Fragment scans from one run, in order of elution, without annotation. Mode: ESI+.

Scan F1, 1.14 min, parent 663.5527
strong (>30%): 607.323 551.267
medium (5-30%): 644.712 608.320 600.514 552.401 552.234 497.355 496.265 495.215
weak (<5%): 645.956 617.717 607.751 599.741 429.991

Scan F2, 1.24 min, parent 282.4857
strong (>30%): 265.230 247.217
medium (5-30%): 266.205 264.275 264.072 263.079 248.187 236.992 226.003 219.784 177.154 175.182 163.173 149.125 123.156 121.044 111.146 109.118

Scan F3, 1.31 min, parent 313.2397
strong (>30%): 297.135 296.179 295.203 294.261 293.294 281.132 269.115 267.241 253.116 237.199 227.057 208.051 172.196 163.053 123.085 121.042 114.084 109.101

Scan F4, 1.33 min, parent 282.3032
strong (>30%): 265.245 263.155 247.237 226.043 147.104
medium (5-30%): 266.188 264.136 248.248 245.190 236.975 212.111 198.213 165.162 163.129 151.094 149.189 135.133 121.073

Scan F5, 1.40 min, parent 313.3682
strong (>30%): 298.865 297.131 296.163 295.112 294.152 283.916 282.109 267.095 259.113 253.963 242.178 214.959 189.147 177.127 172.156 141.115 138.182 123.129

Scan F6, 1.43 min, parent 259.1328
strong (>30%): 245.145 243.276 241.165 239.050 237.241 230.173 187.089 183.209 174.009
medium (5-30%): 242.084 240.248 239.970 237.865 230.293 228.991 173.134 155.176 129.011

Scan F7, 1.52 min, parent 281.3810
strong (>30%): 265.262 263.195 247.208 147.097
medium (5-30%): 261.158 245.175 243.130 226.049 205.084 191.155 177.173 167.079 165.138 163.211 151.106 148.101 135.163 123.144

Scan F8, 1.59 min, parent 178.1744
strong (>30%): 158.933
medium (5-30%): 159.942 157.975 150.077

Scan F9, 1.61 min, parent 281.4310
strong (>30%): 265.229 263.156 247.189 147.085
medium (5-30%): 262.067 245.145 226.090 219.146 198.196 177.093 165.177 163.121 153.171 149.119 137.063 135.148 125.144 121.084

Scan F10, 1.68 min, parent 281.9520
strong (>30%): 265.243 247.222 147.101
medium (5-30%): 264.301 263.241 262.064 245.236 226.048 177.066 170.136 165.151 163.110 149.150 137.054 135.177 114.149 111.105 109.090

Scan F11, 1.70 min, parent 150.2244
strong (>30%): 131.086 130.892 130.052

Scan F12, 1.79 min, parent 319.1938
strong (>30%): 301.061
medium (5-30%): 302.025 300.231 299.996 299.161 283.046 265.052 241.091 235.035 211.013
weak (<5%): 197.178

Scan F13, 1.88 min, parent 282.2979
strong (>30%): 265.185 247.197
medium (5-30%): 266.285 264.161 263.219 262.925 248.159 245.190 237.084 226.140 191.175 177.134 163.143 149.091 139.133 135.129 123.031 121.130

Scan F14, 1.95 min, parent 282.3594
strong (>30%): 265.216 247.195
medium (5-30%): 266.159 263.287 248.167 245.090 237.058 226.059 195.105 191.110 184.201 177.128 165.176 163.156 151.049 149.118 135.118 123.131

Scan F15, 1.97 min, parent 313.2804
strong (>30%): 297.019 295.998 295.105 294.819 294.179 279.151 277.043 267.022 258.840 253.160 219.234 191.136 177.116 172.173 159.178 135.115 123.145 109.028

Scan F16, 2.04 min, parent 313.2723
strong (>30%): 298.179 296.234 295.213 295.030 294.709 279.147 268.135 266.129 263.022 257.158 239.208 237.195 235.053 228.993 204.991 135.053 111.132 109.007

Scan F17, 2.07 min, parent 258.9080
strong (>30%): 240.171 173.978
medium (5-30%): 251.775 241.928 240.865 239.015 229.133 207.928 203.084 187.040 181.209 173.115 143.974 136.960 135.140 131.105 130.147 103.087

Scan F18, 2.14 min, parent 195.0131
strong (>30%): 175.129 153.022 147.147
medium (5-30%): 174.873 150.085 139.053 135.079 109.146

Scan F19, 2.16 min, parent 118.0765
strong (>30%): 100.062

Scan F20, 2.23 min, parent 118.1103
strong (>30%): 107.859

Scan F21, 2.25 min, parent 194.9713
strong (>30%): 175.059 173.116 165.045 118.081
medium (5-30%): 177.990 177.116 151.923 117.094

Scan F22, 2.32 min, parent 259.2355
strong (>30%): 250.189 241.021 240.101 208.105 173.991 157.102 117.119
medium (5-30%): 241.858 229.146 219.186 201.897 201.022 190.092 182.116 148.022 147.097 146.919 145.053

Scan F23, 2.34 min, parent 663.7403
strong (>30%): 608.313 607.254 551.285
medium (5-30%): 647.551 618.530 616.667 616.162 569.908 553.237 552.283 496.434 496.181 495.210
weak (<5%): 645.126 617.850 617.025 607.654 601.732

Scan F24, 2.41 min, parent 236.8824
strong (>30%): 118.070
medium (5-30%): 217.081 207.175 203.088 195.054 177.103 175.138 159.126
weak (<5%): 189.098 108.013

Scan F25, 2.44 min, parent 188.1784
strong (>30%): 170.079 153.070 141.954
medium (5-30%): 171.159 170.904 169.063 163.948 159.936 152.113 135.932 125.057 115.040 101.026
weak (<5%): 168.084 145.959

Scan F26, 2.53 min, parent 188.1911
strong (>30%): 170.113 153.148 141.848
medium (5-30%): 171.017 164.928 163.892 160.963 160.003 157.995 143.076 142.044 135.921 127.141 115.021 110.053
weak (<5%): 158.892 144.959 128.959

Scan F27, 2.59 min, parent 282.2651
strong (>30%): 265.224 247.215
medium (5-30%): 264.214 263.219 245.194 226.058 205.189 202.145 191.110 184.141 177.210 165.213 163.137 156.108 153.165 149.148 135.077 121.080

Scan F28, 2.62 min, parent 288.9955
strong (>30%): 271.071 241.081 211.086
medium (5-30%): 270.144 269.098 264.713 261.125 258.990 235.069 232.943 225.053 217.147 212.053 201.938 198.137 157.196 107.010 100.118

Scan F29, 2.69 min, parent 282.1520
strong (>30%): 265.196 247.228
medium (5-30%): 264.211 263.205 248.235 245.209 236.977 226.004 191.151 177.145 174.137 165.186 163.072 149.089 135.072 128.110 111.131 109.054

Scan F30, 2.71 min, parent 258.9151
strong (>30%): 241.898 241.216 240.039 239.159 235.851 220.991 215.269 213.894 211.088 173.963 147.034 121.053
medium (5-30%): 236.963 219.084 189.240 141.084 123.986 103.112

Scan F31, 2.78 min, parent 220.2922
strong (>30%): 202.158 200.960 161.062
medium (5-30%): 203.079 191.209 187.147 178.107 177.108 173.095 159.084 155.071 127.959 120.930 119.089
weak (<5%): 184.084 141.835 118.111

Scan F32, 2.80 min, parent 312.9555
strong (>30%): 296.063 295.310 295.036 294.167 293.149 285.944 284.861 277.055 257.245 253.991 237.249 220.147 190.045 173.218 137.059 123.077
medium (5-30%): 283.125 111.129

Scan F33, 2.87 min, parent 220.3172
strong (>30%): 202.177 200.965
medium (5-30%): 216.147 203.194 201.146 200.105 197.866 190.866 175.210 172.992 164.056 161.031 145.116 111.146 101.991
weak (<5%): 175.865 135.032 100.083

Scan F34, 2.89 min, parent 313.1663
strong (>30%): 299.803 297.079 295.125 294.090 293.184 279.073 269.890 239.063 197.165
medium (5-30%): 296.192 290.714 282.980 275.171 266.008 237.178 164.996 145.046 131.045

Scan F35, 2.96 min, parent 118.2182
strong (>30%): 107.834

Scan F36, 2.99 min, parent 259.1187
strong (>30%): 241.912 241.083 239.969 239.032 221.142 213.015 173.943 169.991 144.057 130.985 130.080
medium (5-30%): 253.209 235.811 231.155 212.137 199.142 194.116 111.084

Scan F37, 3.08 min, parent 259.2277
strong (>30%): 240.041 239.132 236.866 173.969 131.990 130.051
medium (5-30%): 257.176 241.916 241.148 240.932 232.017 229.116 221.188 205.116 199.141 187.139 144.078 139.084

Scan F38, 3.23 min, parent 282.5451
strong (>30%): 265.224 247.232
medium (5-30%): 266.280 264.064 263.032 252.870 248.303 227.070 226.044 209.173 177.126 165.101 163.153 151.117 149.108 135.136 128.123 109.140

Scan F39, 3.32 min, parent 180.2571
strong (>30%): 163.011 152.093
medium (5-30%): 159.897

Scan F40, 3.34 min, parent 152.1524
strong (>30%): 123.147
medium (5-30%): 131.779 104.302
weak (<5%): 132.073

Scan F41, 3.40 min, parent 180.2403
strong (>30%): 152.150
medium (5-30%): 163.023 160.131 117.084

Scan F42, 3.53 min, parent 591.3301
strong (>30%): 413.113 412.102
medium (5-30%): 476.180 475.927 475.714 434.478 433.779 433.391 432.714 432.345 431.971 431.525 431.162 430.020 411.028 388.002 387.092 386.873

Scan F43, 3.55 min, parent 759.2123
strong (>30%): 591.119 581.113 580.091
medium (5-30%): 592.111 589.144 579.192 578.121

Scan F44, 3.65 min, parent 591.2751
strong (>30%): 413.093 412.115
medium (5-30%): 476.272 475.699 475.450 433.720 433.081 432.721 432.321 432.013 431.813 431.501 430.990 430.014 414.083 411.156 388.825 387.812

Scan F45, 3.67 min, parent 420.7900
strong (>30%): 376.078 336.055 334.074 332.138
medium (5-30%): 378.097 377.112 375.081 349.056 348.061 347.032 335.065 333.154 331.141 305.076 304.076 303.068
weak (<5%): 290.113

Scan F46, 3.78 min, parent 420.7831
strong (>30%): 404.107 403.141 402.011 401.066 376.064 346.913 336.003 333.975 332.119 294.835 292.901 211.088
medium (5-30%): 392.185 391.959 377.030 275.000 213.147 149.008

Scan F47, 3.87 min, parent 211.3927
strong (>30%): 193.047 191.974 191.104 153.104 150.192
medium (5-30%): 193.190 189.084 183.192 181.070 179.107 175.038 173.163 167.928 163.165 162.053 161.146 147.116 114.131

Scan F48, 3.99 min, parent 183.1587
strong (>30%): 163.108
medium (5-30%): 163.980 159.915 141.928 137.141 135.119 124.959 121.116 113.147
weak (<5%): 155.115 150.115

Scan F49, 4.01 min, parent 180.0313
strong (>30%): 159.985
medium (5-30%): 177.907 171.788 163.035 161.054 158.954 152.053 134.121

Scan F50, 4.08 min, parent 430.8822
strong (>30%): 415.209 412.269
medium (5-30%): 414.225 413.325 413.075 411.174 399.986 398.361 310.095 177.073 133.108
weak (<5%): 385.690 371.020 369.927 300.930 223.077 222.133 185.045

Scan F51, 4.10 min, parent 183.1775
strong (>30%): 163.918 163.077 154.182 141.980 137.070
medium (5-30%): 167.177 164.803 164.157 161.090 153.124 144.928 140.958 139.928 136.115 135.025 117.960 110.928

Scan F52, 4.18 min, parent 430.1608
strong (>30%): 428.282 412.296 398.276 267.166 234.111
medium (5-30%): 414.296 413.271 410.242 399.266 394.302 268.186 251.161 235.143 219.117 207.146 193.111 181.135 169.086

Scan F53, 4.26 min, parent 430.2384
strong (>30%): 428.256 412.357 410.290 398.321
medium (5-30%): 414.078 413.153 394.286 267.148 251.064 249.172 235.095 234.117 207.192 206.192 195.083 193.064 155.119 147.049

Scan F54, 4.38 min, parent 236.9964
strong (>30%): 118.059
medium (5-30%): 219.048 218.086 217.122 195.075 191.162 190.130 177.092 175.037 159.082 149.973 108.033
weak (<5%): 189.055

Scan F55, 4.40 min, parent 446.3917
strong (>30%): 430.238 429.204 428.202 427.307 222.162
medium (5-30%): 438.459 432.118 429.873 425.866 418.226 410.999 410.290 409.218 404.898 370.397 367.205 254.057 224.157

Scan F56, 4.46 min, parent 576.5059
strong (>30%): 461.244 326.169 251.117
medium (5-30%): 462.239 440.246 439.323 414.367 327.217 252.120 211.146 183.170
weak (<5%): 443.358 223.167 222.987

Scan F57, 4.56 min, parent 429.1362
strong (>30%): 413.236 412.267 410.272
medium (5-30%): 427.267 418.147 414.172 410.083 409.304 402.249 400.182 398.226 392.360 267.115 266.141 223.104 195.006 150.151 142.995

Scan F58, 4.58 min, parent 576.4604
strong (>30%): 461.262 326.173 251.122 211.113
medium (5-30%): 558.936 558.267 532.066 529.013 462.198 439.199 414.338 378.148 341.897 327.188 223.161 212.095 183.201 178.126

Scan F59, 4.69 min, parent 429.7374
strong (>30%): 413.287 412.277
medium (5-30%): 414.273 411.257 410.281 398.305 394.280
weak (<5%): 359.294

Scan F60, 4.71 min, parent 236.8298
strong (>30%): 118.103
medium (5-30%): 218.119 217.146 203.119 201.145 195.010 191.131 189.096 177.040 176.136 175.094 159.111 149.964 147.086
weak (<5%): 219.128 207.072 160.159 151.115

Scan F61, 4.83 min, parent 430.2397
strong (>30%): 428.302 413.242 412.259 411.271 410.273
medium (5-30%): 414.177 399.046 394.262 393.108 387.128 385.991 385.178 384.148 368.055 332.030 328.073 319.154 310.038

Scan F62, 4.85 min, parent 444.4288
strong (>30%): 428.287 427.206 426.304 399.164 371.196
medium (5-30%): 427.714 425.231 416.215 410.207 409.200 408.329 373.138 372.157 283.246 265.078 205.086 177.045 133.068

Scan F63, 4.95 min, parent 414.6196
strong (>30%): 396.297 126.143
medium (5-30%): 399.342 398.182 397.388 397.237 397.011 343.269 223.060 206.098 195.085 182.070 178.134 171.107 166.968 155.080 150.141 145.157

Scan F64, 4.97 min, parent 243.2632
strong (>30%): 223.076 186.070 168.052
medium (5-30%): 235.897 225.138 224.066 216.018 214.109 207.087 200.076 187.003 185.158 172.897 172.113 169.020 163.084 145.093
weak (<5%): 174.045

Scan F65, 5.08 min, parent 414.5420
strong (>30%): 412.282
medium (5-30%): 399.283 398.272 397.287 396.313 394.355 343.274
weak (<5%): 410.287 395.188

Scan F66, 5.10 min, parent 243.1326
strong (>30%): 223.079 186.042 168.039
medium (5-30%): 225.130 187.056 169.045
weak (<5%): 224.129 185.101

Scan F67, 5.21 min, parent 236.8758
strong (>30%): 217.098 189.145 118.044
medium (5-30%): 218.182 207.054 205.100 199.128 195.020 191.117 177.041 175.178 173.155 161.109 159.092 150.022 147.116 133.082 107.984

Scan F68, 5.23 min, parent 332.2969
strong (>30%): 314.092 313.108 312.272 295.160 276.165 229.036
medium (5-30%): 317.018 315.131 314.234 313.291 289.138 271.027 257.283 239.075 237.053 217.866 212.991 185.134

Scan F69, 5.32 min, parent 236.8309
strong (>30%): 118.037
medium (5-30%): 219.139 217.141 201.176 195.031 191.182 189.102 177.070 175.113 159.117 150.006 145.137 135.142
weak (<5%): 207.035 176.081 173.191 147.145 108.042

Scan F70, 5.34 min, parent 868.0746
strong (>30%): 866.471 723.390 722.402 720.428
medium (5-30%): 851.466 850.521 721.437 414.349 413.364 412.331 380.281
weak (<5%): 722.627 576.308 415.332 394.331

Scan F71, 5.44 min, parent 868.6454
strong (>30%): 723.386 722.427
medium (5-30%): 866.445 850.452 724.382 415.348 414.305

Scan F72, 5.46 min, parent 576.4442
strong (>30%): 558.285 414.343
medium (5-30%): 559.315 557.209 556.994 529.835 461.238 416.312 415.329 413.268 396.339 379.293 378.270
weak (<5%): 558.417 531.580 531.165 483.094 251.164

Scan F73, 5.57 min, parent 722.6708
strong (>30%): 705.364 704.405 378.311
medium (5-30%): 706.381 577.353 576.347 414.404 397.343 396.274 379.294
weak (<5%): 380.280

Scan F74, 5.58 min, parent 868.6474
strong (>30%): 724.416 723.417 722.435
medium (5-30%): 866.456 851.466 850.449 720.373 706.460 416.298 415.301 414.325 412.361 398.397 396.357 378.332
weak (<5%): 576.354

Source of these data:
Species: Fungi
Mass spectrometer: amaZon X
Preparation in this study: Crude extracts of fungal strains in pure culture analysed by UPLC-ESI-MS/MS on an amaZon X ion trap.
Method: UPLC-ESI-MS/MS, amaZon X
Setting: root endosphere isolate
Material: crude extract of pure fungal culture
Data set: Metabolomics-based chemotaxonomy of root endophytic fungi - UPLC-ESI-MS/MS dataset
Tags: Endophytes, Fungi
Accession: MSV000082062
